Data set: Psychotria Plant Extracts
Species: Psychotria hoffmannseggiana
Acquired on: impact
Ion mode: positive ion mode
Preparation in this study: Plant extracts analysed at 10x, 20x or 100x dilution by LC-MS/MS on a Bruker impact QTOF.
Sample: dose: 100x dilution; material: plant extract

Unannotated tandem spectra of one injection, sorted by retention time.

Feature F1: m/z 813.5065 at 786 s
mass	height
813.512	100
810.520	8
809.625	6
705.461	6
649.391	6
536.287	8
535.287	16
521.295	8
520.307	13
519.295	23
513.246	6
498.437	6
458.109	6
408.150	6
371.168	9
259.202	9
245.083	6
226.950	9
161.138	5
159.068	6
109.093	5
107.086	5

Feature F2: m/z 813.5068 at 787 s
mass	height
813.510	100
811.535	14
619.341	7
592.317	8
536.306	11
536.275	10
535.285	31
521.296	11
520.290	9
519.290	32
336.947	9
336.921	10
301.211	14
261.219	7
251.118	7
243.084	9
226.949	11
200.946	7
187.127	7
185.040	12
158.962	13
97.029	7

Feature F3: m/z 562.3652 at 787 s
mass	height
562.366	100
560.513	16
560.419	73
559.825	7
559.511	21
559.415	90
547.508	6
545.377	6
531.348	8
527.336	7
465.170	11
440.705	6
416.382	6
369.022	6
366.225	6
362.934	6
282.279	12
276.855	8
252.868	6
226.948	7
144.076	8
128.043	6

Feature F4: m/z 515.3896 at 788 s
mass	height
515.389	100
513.417	18
513.222	3
513.015	4
505.568	3
492.492	3
471.091	4
451.344	3
429.302	4
405.276	3
396.160	3
388.665	4
378.225	3
333.288	4
332.170	3
323.697	3
295.030	3
250.047	4
199.824	3
191.123	4
122.092	4
106.954	4

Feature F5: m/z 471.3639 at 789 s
mass	height
471.364	100
469.388	20
468.969	3
467.242	3
441.245	4
433.259	5
401.934	3
398.049	4
392.178	4
359.234	5
353.240	5
344.264	4
323.873	3
263.166	4
255.235	4
221.139	5
207.992	4
197.972	7
190.903	4
184.888	5
172.119	5
129.987	5

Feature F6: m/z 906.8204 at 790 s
mass	height
771.851	8
566.881	10
503.262	10
503.210	8
498.871	10
437.195	10
432.973	9
430.917	28
430.289	8
427.314	8
362.928	35
298.346	8
294.942	26
274.331	8
265.958	9
255.232	11
242.926	7
239.794	8
226.950	100
165.998	10
158.965	21
117.099	8

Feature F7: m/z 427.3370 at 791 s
mass	height
427.341	100
425.364	19
395.223	7
393.086	7
374.461	6
363.754	5
359.131	6
315.334	5
314.355	5
311.289	5
219.279	8
158.957	10

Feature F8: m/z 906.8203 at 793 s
mass	height
838.581	16
837.590	17
800.152	8
499.916	8
481.276	8
465.213	8
430.910	31
424.365	8
401.941	8
362.924	59
361.817	8
320.967	8
312.952	10
294.938	8
283.273	9
243.938	8
242.923	10
228.935	8
227.954	13
226.952	100
193.990	9
158.965	13

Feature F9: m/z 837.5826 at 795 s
mass	height
837.581	34
630.201	6
498.912	8
434.938	7
432.931	9
430.915	37
413.245	7
404.912	6
388.858	9
363.929	18
362.926	27
328.347	8
294.938	10
230.923	7
228.968	6
227.948	10
226.950	100
204.801	7
195.843	7
158.962	27
157.036	7
97.100	7

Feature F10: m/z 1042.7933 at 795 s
mass	height
770.557	9
708.319	10
634.870	8
592.810	8
566.890	12
498.900	18
447.273	8
437.311	8
431.920	13
430.914	40
379.255	11
362.924	34
352.903	9
345.176	8
294.935	14
265.973	10
242.930	9
228.998	8
227.956	9
226.951	100
158.963	14
145.900	8

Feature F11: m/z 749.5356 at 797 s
mass	height
749.539	100
747.544	16
746.517	10
703.481	10
684.766	16
679.452	10
524.844	9
453.228	10
453.156	16
430.910	10
362.930	11
329.976	9
310.934	9
270.982	10
259.062	10
230.926	10
226.952	17
198.156	12
184.888	10
158.963	22
129.985	13
119.117	12

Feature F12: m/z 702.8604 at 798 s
mass	height
701.117	6
700.473	6
699.993	11
699.490	7
670.378	6
545.381	7
473.113	10
462.332	6
447.310	6
431.925	6
400.956	6
376.311	6
362.930	34
294.872	7
265.960	7
249.927	8
227.954	7
226.950	100
219.069	6
158.964	43
156.999	8
134.169	6

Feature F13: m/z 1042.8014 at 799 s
mass	height
777.577	8
702.888	8
634.846	8
566.891	12
498.891	22
431.928	9
431.900	12
430.911	58
418.936	8
362.926	34
299.966	8
295.940	9
285.764	8
265.965	9
227.975	9
226.950	100
216.915	10
200.965	8
183.113	8
163.049	12
158.965	18
122.953	11

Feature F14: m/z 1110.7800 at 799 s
mass	height
889.094	5
838.791	6
702.864	6
634.878	6
568.874	7
567.906	7
566.884	8
503.850	6
495.845	7
437.165	7
431.920	11
430.915	18
362.921	30
359.861	6
311.935	6
294.942	17
227.954	17
226.951	100
158.965	16
156.062	8
131.907	6
129.983	6

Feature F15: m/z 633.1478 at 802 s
mass	height
633.149	100
631.473	7
631.429	7
630.755	4
630.385	6
630.076	5
623.483	4
565.102	4
553.012	4
488.727	5
480.202	5
477.279	4
432.190	4
343.219	4
285.017	4
271.197	4
227.956	8
226.951	59
163.922	5
159.966	12
158.963	36
104.846	5

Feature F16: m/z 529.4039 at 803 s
mass	height
529.407	100
527.464	9
527.424	6
497.340	8
496.359	11
482.302	7
449.933	13
427.214	8
371.228	7
370.308	12
344.814	8
254.212	7
232.908	10
226.953	10
158.963	7
95.001	8

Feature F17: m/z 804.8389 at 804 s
mass	height
676.851	10
634.295	10
588.292	9
566.894	18
566.885	14
486.376	8
470.318	8
430.908	26
401.941	11
362.932	14
359.058	10
333.208	9
296.947	9
294.930	13
265.961	17
226.950	100
218.177	9
200.948	9
198.956	8
196.183	9
158.958	17
129.990	10

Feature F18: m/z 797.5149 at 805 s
mass	height
797.517	100
635.480	7
618.315	8
594.404	7
520.291	24
519.289	52
497.309	7
449.126	7
363.248	8
320.859	12
292.927	7
250.865	7
243.085	11
227.955	8
226.952	28
226.055	8
178.117	7
177.162	8
159.128	10
158.968	7
139.093	9
135.119	12

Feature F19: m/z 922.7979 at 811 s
mass	height
789.992	100
717.555	34
679.976	32
677.974	66
664.804	38
563.979	40
556.834	34
525.149	34
522.908	38
498.914	37
451.957	37
413.945	35
380.737	36
362.937	33
321.930	34
294.934	32
287.996	32
242.926	55
232.915	33
227.927	37
226.948	89
158.962	54
